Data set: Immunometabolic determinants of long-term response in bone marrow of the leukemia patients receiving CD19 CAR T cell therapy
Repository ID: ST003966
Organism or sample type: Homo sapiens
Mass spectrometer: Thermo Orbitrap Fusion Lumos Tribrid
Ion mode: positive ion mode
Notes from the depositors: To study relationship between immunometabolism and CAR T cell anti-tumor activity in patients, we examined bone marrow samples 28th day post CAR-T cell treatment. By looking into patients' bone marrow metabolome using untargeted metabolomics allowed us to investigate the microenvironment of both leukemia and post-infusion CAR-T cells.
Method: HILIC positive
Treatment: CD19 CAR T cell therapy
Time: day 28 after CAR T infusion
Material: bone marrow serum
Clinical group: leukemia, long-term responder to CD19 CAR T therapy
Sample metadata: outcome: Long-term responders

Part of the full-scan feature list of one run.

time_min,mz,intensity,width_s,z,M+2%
1.68,175.0629,2.3e5,6,-,-
1.68,102.0549,2.1e5,9,-,-
1.68,192.1747,1.9e5,55,-,-
1.69,102.1277,1.2e6,5,-,-
1.69,286.1341,2.6e5,6,-,-
1.69,301.1378,1.8e5,8,-,-
1.70,220.1333,9.4e5,74,-,-
1.70,148.0968,4.3e5,22,-,-
1.70,482.3603,3.4e5,6,1,-
1.70,208.1330,1.9e5,7,-,-
1.71,170.1175,1.9e6,9,1,-
1.71,704.5777,1.3e6,35,-,-
1.71,388.2542,1.7e5,12,-,-
1.72,702.5623,8.5e5,37,-,-
1.72,243.1829,5.7e5,20,-,-
1.72,519.3258,3.0e5,41,-,-
1.72,511.3588,2.5e5,16,-,-
1.73,104.9922,6.0e5,3,-,-
1.73,268.9985,3.3e5,12,-,-
1.73,508.3757,2.6e5,18,1,-
1.73,224.1758,1.7e5,22,-,-
1.75,312.0652,1.7e5,6,-,-
1.76,102.1276,1.4e6,3,-,-
1.76,207.1492,6.2e5,15,-,-
1.76,208.9986,1.7e5,35,-,-
1.77,99.0553,4.5e5,75,-,-
1.77,156.0682,3.1e5,14,-,-
1.78,159.0678,1.7e5,5,-,-
1.78,116.1070,1.6e5,24,-,-
1.79,329.1496,3.1e5,35,-,-
1.79,214.1438,2.8e5,11,-,-
1.79,290.2691,2.2e5,17,-,-
1.79,380.3371,1.8e5,9,-,-
1.80,194.1175,9.3e5,60,-,-
1.80,120.0444,2.5e5,26,-,-
1.80,154.1226,2.4e5,8,-,-
1.80,396.1989,1.9e5,60,-,-
1.80,215.0815,1.8e5,20,-,-
1.80,354.1523,1.6e5,7,-,-
1.81,264.1728,3.2e5,9,-,-
1.81,158.0794,2.7e5,9,-,-
1.81,155.0603,2.4e5,20,-,-
1.81,261.0872,2.3e5,32,-,-
1.81,468.3894,1.8e5,15,-,-
1.83,478.1970,1.7e5,11,-,-
1.84,157.0760,1.8e6,28,-,-
1.85,137.0709,1.1e6,11,-,-
1.85,663.4537,5.0e5,58,1,-
1.85,376.2330,2.9e5,20,-,-
1.85,115.0502,2.9e5,8,-,-
1.85,689.5587,2.0e5,25,-,-
1.85,294.2064,1.7e5,35,-,-
1.86,279.1421,4.8e5,95,-,-
1.86,140.1070,1.6e5,13,-,-
1.87,578.2543,5.0e5,44,-,-
1.88,102.1277,1.4e6,8,-,-
1.88,250.1439,1.9e5,49,-,-
1.88,174.1489,1.9e5,16,-,-
1.88,114.0913,1.2e6,11,-,-
1.88,285.0945,1.0e6,96,-,-
1.88,496.2971,2.5e5,22,-,-
1.88,537.8787,1.8e5,10,-,-
1.88,680.4799,1.7e5,41,-,-
1.88,534.2566,1.6e5,26,-,-
1.89,204.0655,1.7e5,22,-,-
1.90,402.2640,2.5e5,5,-,-
1.90,106.0651,1.6e5,33,-,-
1.92,298.0997,9.2e5,13,1,-
1.92,270.1028,4.8e5,45,-,-
1.92,171.0553,3.0e5,24,-,-
1.92,189.0659,2.2e5,40,-,-
1.93,222.0956,1.1e6,25,-,-
1.94,349.1360,1.6e5,23,-,-
1.95,137.0709,9.9e5,5,-,-
1.95,264.1729,2.9e5,5,-,-
1.95,178.0864,2.0e5,8,-,-
1.95,115.0753,1.6e5,25,-,-
1.96,102.1277,1.2e6,3,-,-
1.96,178.2873,6.3e5,6,-,-
1.96,172.0869,3.5e5,26,-,-
1.96,250.0253,3.3e5,48,-,-
1.96,254.0178,1.9e5,40,-,-
1.96,158.9641,1.9e5,16,-,-
1.96,506.2743,1.6e5,20,-,-
1.97,192.1594,1.8e6,16,1,-
1.97,203.0815,5.7e5,19,-,-
1.97,228.0198,4.2e5,71,-,-
1.97,280.2636,1.7e5,22,-,-
1.98,107.0491,1.1e6,3,-,-
1.98,330.1572,3.0e5,24,-,-
1.98,136.0393,2.2e5,8,-,-
1.98,232.9982,1.8e5,25,-,-
1.99,174.0788,8.3e5,19,-,-
1.99,481.3487,1.7e5,15,-,-
1.99,424.3631,1.7e5,35,-,-
2.00,177.0659,6.9e5,10,-,-
2.01,137.0709,9.8e5,4,-,-
2.01,575.2557,2.7e5,23,1,-
2.02,107.0491,1.2e6,2,1,-
2.02,229.0038,1.1e6,77,-,-
2.02,114.0913,1.1e6,11,-,-
2.02,176.0900,6.6e5,22,-,-
2.02,255.1129,6.4e5,18,-,-
2.02,253.0206,5.2e5,76,-,-
2.02,192.0849,3.2e5,15,-,-
2.02,207.1240,2.6e5,36,-,-
2.02,579.2569,2.5e5,30,-,-
2.02,296.1317,2.1e5,46,-,-
2.02,468.3891,1.6e5,16,-,-
2.03,154.0499,1.2e6,9,1,-
2.03,301.1379,3.3e5,20,-,-
2.03,233.0922,2.3e5,29,-,-
2.04,124.0757,2.7e5,19,-,-
2.04,136.0618,2.2e5,36,-,-
2.04,313.1181,1.9e5,17,-,-
2.05,180.0656,7.2e5,21,-,-
2.05,496.3826,2.0e5,4,-,-
2.05,165.9829,1.9e5,26,-,-
2.06,256.1696,1.3e6,4,1,-
2.06,673.5276,2.2e5,42,-,-
2.06,142.1226,1.8e5,84,-,-
2.08,264.1463,3.0e5,13,-,-
2.08,606.2853,2.3e5,20,1,-
2.09,102.1277,1.4e6,6,-,-
2.09,183.1129,5.3e5,10,-,-
2.09,438.3789,3.3e5,23,-,-
2.10,147.0553,1.4e6,64,1,-
2.10,107.0491,1.2e6,12,-,-
2.10,137.0709,1.1e6,4,-,-
2.10,276.0979,1.1e6,27,1,-
2.10,211.9930,2.9e5,26,-,-
2.10,264.1807,1.6e5,10,-,-
2.11,97.0760,7.9e5,5,-,-
2.11,104.9923,2.7e5,19,-,-
2.11,332.1494,2.6e5,28,-,-
2.11,464.1816,2.2e5,17,-,-
2.11,367.2376,1.8e5,21,-,-
2.11,160.0969,1.7e5,8,-,-
2.12,83.0603,9.1e5,2,-,-
2.12,264.1760,3.9e5,37,-,-
2.12,268.9986,2.5e5,8,-,-
2.12,457.1140,3.0e5,7,-,-
2.12,225.1346,2.1e5,6,-,-
2.12,301.1184,1.8e5,49,-,-
2.14,251.1754,3.8e5,12,-,-
2.14,216.0768,2.4e5,22,-,-
2.14,242.1541,1.6e5,11,-,-
2.14,385.1366,1.6e5,12,-,-
2.15,230.1401,3.7e5,63,-,-
2.15,271.0143,3.5e5,14,-,-
2.15,496.3824,1.9e5,3,-,-
2.15,186.2217,1.6e5,36,-,-
2.16,178.2876,8.0e5,2,-,-
2.16,129.0658,3.3e5,14,-,-
2.17,83.0603,1.7e6,3,-,-
2.17,192.1594,1.4e6,7,-,-
2.17,202.2165,4.9e5,14,-,-
2.17,256.2999,3.2e5,14,-,-
2.18,384.1328,6.8e5,14,-,-
2.18,275.0891,2.7e5,11,-,-
2.19,147.0764,1.1e6,17,-,-
2.20,97.0760,8.3e5,7,-,-
2.20,102.0549,2.8e5,15,-,-
2.20,158.1539,2.2e5,38,-,-
2.20,318.1448,1.7e5,11,-,-
2.21,360.1358,3.9e5,16,-,-
2.21,581.2388,1.6e5,21,-,-
2.22,102.1277,1.6e6,6,-,-
2.22,385.1668,2.7e5,11,-,-
2.22,307.1403,2.4e5,13,-,-
2.22,221.1368,2.0e5,21,-,-
2.22,163.1481,1.9e5,47,-,-
2.23,362.1303,1.3e6,15,-,-
2.23,161.0709,3.7e5,26,-,-
2.23,363.1802,3.1e5,14,-,-
2.23,84.0444,1.8e5,14,-,-
2.24,282.2794,2.5e5,16,-,-
2.24,171.0747,2.1e5,18,-,-
2.25,210.0090,2.8e5,21,-,-
2.25,113.0458,1.7e5,56,-,-
2.26,180.1019,1.7e5,54,-,-
2.27,264.1760,3.5e5,11,-,-
2.27,362.1932,2.8e5,5,-,-
2.27,363.1807,2.7e5,5,-,-
2.27,152.0473,1.8e5,29,-,-
2.27,229.1992,2.4e5,28,-,-
2.27,270.2427,1.7e5,10,-,-
2.28,102.1277,1.4e6,4,-,-
2.28,128.0706,2.9e5,5,-,-
2.28,245.1941,1.8e5,21,-,-
2.29,170.0712,1.1e6,40,-,-
2.29,261.1034,9.5e5,14,-,-
2.29,217.1047,6.2e5,11,-,-
2.29,365.1590,5.4e5,16,-,-
2.29,376.1299,3.6e5,15,-,-
2.29,90.5388,3.2e5,17,-,-
2.29,233.9934,3.0e5,27,-,-
2.29,247.0883,2.5e5,34,-,-
2.29,188.0819,2.4e5,27,-,-
2.29,191.1431,2.1e5,51,-,-
2.29,511.3587,2.0e5,19,-,-
2.29,396.3472,1.7e5,12,-,-
2.29,175.0502,1.6e5,9,-,-
2.30,137.0790,2.0e5,9,-,-
2.30,378.1097,1.7e5,19,-,-
2.31,178.2899,7.5e5,13,-,-
2.31,150.0583,3.5e5,14,-,-
2.32,362.1243,1.4e6,18,-,-
2.32,362.1725,1.2e6,12,-,-
2.32,362.1856,6.5e5,7,-,-
2.32,229.9989,5.7e5,12,-,-
2.32,156.1131,4.9e5,26,-,-
2.32,90.5370,4.7e5,16,-,-
2.32,276.1957,3.3e5,18,-,-
2.32,526.2925,2.5e5,64,-,-
2.32,403.1777,2.4e5,12,-,-
2.32,262.1068,2.2e5,17,-,-
2.32,214.1437,2.0e5,6,-,-
2.32,208.9987,1.8e5,27,-,-
2.32,380.1246,1.8e5,15,-,-
2.33,290.0315,1.8e6,12,1,-
2.33,271.0255,9.8e5,13,1,-
2.33,392.1253,5.0e5,18,-,-
2.33,211.0043,1.9e5,12,-,-
2.34,162.0549,3.0e5,11,-,-
2.34,339.3451,1.7e5,18,-,-
2.35,378.1460,4.7e5,13,-,-
2.35,261.1310,3.2e5,9,-,-
2.35,362.1014,1.9e5,5,-,-
2.36,121.0720,4.6e5,8,-,-
2.36,157.0608,2.5e5,14,-,-
2.36,287.1101,1.8e5,21,-,-
2.37,83.0603,1.8e6,5,-,-
2.37,247.0256,2.0e5,7,-,-
2.37,349.1368,1.7e5,23,-,-
2.37,219.0765,1.7e5,4,-,-
2.38,198.1852,3.6e5,30,-,-
2.38,133.0760,3.6e5,25,-,-
2.38,348.1354,3.5e5,21,-,-
2.38,480.3084,2.7e5,49,-,-
2.38,219.0897,2.3e5,38,-,-
2.38,478.3288,2.0e5,18,-,-
2.38,217.0846,1.8e5,9,-,-
2.39,160.9649,3.5e5,16,-,-
2.39,363.1803,2.4e5,8,-,-
2.40,248.0095,3.1e5,13,-,-
2.41,83.0603,1.6e6,3,1,-
2.41,246.1523,3.0e5,14,-,-
2.41,165.9829,1.8e5,30,-,-
2.41,303.1534,1.8e5,15,-,-
2.42,279.0776,3.0e5,26,-,-
2.46,338.3418,6.4e5,23,-,-
2.46,213.1133,2.3e5,7,-,-
2.47,161.0920,2.3e5,24,-,-
2.47,253.1046,7.2e5,64,1,-
2.47,178.2875,6.4e5,7,-,-
2.48,160.0869,4.1e5,22,-,-
2.48,234.0875,2.9e5,24,-,-
2.48,150.0994,2.0e5,17,-,-
2.49,302.1501,9.4e5,21,-,-
2.49,502.2926,4.6e5,67,-,-
2.49,350.1577,4.0e5,68,-,-
2.49,156.1383,3.0e5,60,-,-
2.49,214.1437,2.6e5,10,-,-
2.49,168.9825,2.2e5,69,-,-
2.49,280.2636,1.9e5,24,-,-
2.50,228.1960,1.4e6,90,-,-
2.50,107.0491,1.0e6,18,-,-
2.50,178.2900,7.0e5,3,-,-
2.50,496.2971,2.0e5,8,-,-
2.50,242.2116,1.8e5,70,-,-
2.50,330.2639,1.7e5,26,-,-
2.50,124.0757,1.7e5,27,-,-
2.51,356.1680,4.9e5,78,-,-
2.51,290.2691,2.2e5,17,-,-
2.51,272.1857,1.8e5,30,-,-
2.51,88.0505,1.7e5,24,-,-
2.52,125.0709,6.8e5,30,-,-
2.52,222.1126,3.9e5,25,-,-
2.52,148.0968,3.7e5,33,-,-
2.52,485.2572,1.6e5,13,-,-
2.53,333.1446,5.4e5,17,-,-
2.53,186.1125,4.9e5,14,-,-
2.53,264.1429,4.4e5,18,-,-
2.53,227.1836,3.0e5,9,-,-
2.53,135.0440,2.5e5,15,-,-
2.53,113.0345,2.4e5,9,-,-
2.53,207.1240,2.1e5,30,-,-
2.53,353.3245,1.7e5,30,-,-
2.53,371.2982,1.7e5,11,-,-
2.53,345.2272,1.6e5,9,-,-
2.53,311.1857,1.6e5,63,-,-
2.54,97.0760,8.6e5,13,-,-
2.54,338.1577,4.0e5,52,-,-
2.54,478.2928,2.7e5,48,-,-
2.54,163.0502,2.0e5,18,-,-
2.54,144.0655,1.7e5,18,-,-
2.54,436.2693,1.7e5,25,-,-
2.54,428.3738,1.6e5,23,-,-
2.55,261.1599,3.9e5,17,1,-
2.55,270.2427,1.6e5,24,-,-
2.56,124.0869,1.9e6,31,-,-
2.56,280.1366,6.4e5,14,-,-
2.56,264.1761,4.0e5,15,-,-
2.56,272.1502,1.8e5,30,-,-
2.57,264.1463,3.7e5,18,-,-
2.57,177.0659,2.9e5,24,-,-
2.57,101.1073,2.0e5,29,-,-
2.58,482.4049,2.2e5,30,-,-
2.58,384.1330,1.7e5,12,-,-
2.59,137.0709,8.1e5,12,-,-
2.59,496.2972,2.0e5,14,-,-
2.59,139.0502,1.8e5,16,-,-
2.59,300.2017,1.7e5,19,-,-
2.60,107.0491,1.5e6,3,-,-
2.60,270.1028,5.6e5,10,-,-
2.60,241.0933,3.3e5,13,-,-
2.60,264.1733,3.1e5,16,-,-
2.60,174.0743,2.2e5,46,-,-
2.60,363.1804,1.6e5,17,-,-
2.61,426.3579,8.9e5,104,-,-
2.61,152.0706,2.3e5,26,-,-
2.61,491.2834,2.2e5,11,-,-
2.61,121.1012,2.0e5,25,-,-
2.61,74.0059,1.6e5,23,-,-
2.62,140.1070,1.8e5,13,-,-
2.62,344.2279,1.7e5,35,-,-
2.62,454.2930,1.7e5,20,-,-
2.63,664.4569,2.1e5,10,-,-
2.64,102.1277,1.9e6,19,-,-
2.64,214.1801,1.9e5,11,-,-
2.65,792.5892,6.5e5,18,1,-
2.65,790.5740,2.1e5,13,-,-
2.65,121.0396,1.6e5,10,-,-
2.68,107.0491,1.6e6,4,-,-
2.68,167.0927,7.1e5,16,-,-
2.68,114.0913,9.5e5,5,-,-
2.68,97.0760,7.5e5,12,-,-
2.68,175.0503,2.2e5,23,-,-
2.68,178.1227,1.6e5,22,-,-
2.69,104.9922,5.2e5,3,-,-
2.69,186.9950,3.0e5,7,-,-
2.69,427.3610,2.9e5,37,-,-
2.69,268.9984,2.8e5,21,-,-
2.69,394.3527,1.9e5,24,-,-
2.69,158.9640,1.8e5,7,-,-
2.70,767.5774,8.9e5,14,-,-
2.71,86.0600,7.3e5,17,-,-
2.73,766.5739,1.8e6,14,-,-
2.77,167.0855,1.3e6,12,1,-
2.77,178.2909,3.3e5,5,-,-
2.77,196.1260,1.7e5,18,-,-
2.78,228.2324,3.4e5,42,-,-
2.79,83.0603,1.9e6,8,-,-
2.79,107.0491,1.8e6,9,-,-
2.79,242.1541,2.8e5,9,-,-
2.80,114.0913,9.2e5,6,-,-
2.80,796.6178,5.7e5,17,1,-
2.81,86.0600,7.4e5,7,-,-
2.86,102.1277,1.8e6,6,-,-
2.86,90.0665,2.9e5,14,-,-
2.86,771.6079,2.3e5,17,-,-
2.86,89.6187,2.0e5,12,-,-
2.87,178.0710,3.0e5,37,-,-
2.87,797.5871,2.5e5,13,-,-
2.90,796.5836,5.3e5,10,-,-
2.90,103.1311,1.6e5,47,-,-
2.91,107.0491,1.9e6,5,-,-
2.91,87.0634,5.2e5,13,-,-
2.91,770.6010,4.7e5,17,-,-
2.91,368.2794,2.3e5,6,-,-
2.91,200.9966,2.2e5,8,-,-
2.91,425.3458,1.6e5,8,-,-
2.92,86.9519,1.2e6,13,-,-
2.92,86.9537,5.0e5,13,-,-
2.92,798.5975,2.4e5,15,-,-
2.92,99.0917,1.7e5,14,-,-
2.93,124.0869,1.3e6,2,-,-
2.93,118.0862,3.8e5,89,-,-
2.94,178.2900,1.4e6,4,-,-
2.94,742.5744,4.5e5,15,1,-
2.95,87.0651,2.2e5,8,-,-
2.95,272.1857,2.1e5,15,-,-
2.95,794.5679,2.0e5,5,-,-
2.96,781.5567,1.7e6,15,-,-
2.96,242.2844,2.0e5,6,-,-
2.96,461.2071,1.8e5,43,-,-
2.97,178.2872,1.3e6,3,-,-
2.97,769.5565,1.7e5,10,-,-
2.97,745.5932,1.7e5,10,-,-
2.98,124.0869,1.6e6,3,-,-
2.99,778.5371,2.2e5,10,-,-
3.00,75.0998,1.7e5,43,-,-
3.01,86.0600,8.4e5,15,-,-
3.01,186.9953,2.3e5,5,-,-
3.01,153.0621,2.1e5,5,-,-
3.02,178.2893,1.5e6,3,-,-
3.03,789.6168,1.0e6,18,-,-
3.03,750.5423,2.7e5,11,-,-
3.03,108.0525,1.9e5,21,-,-
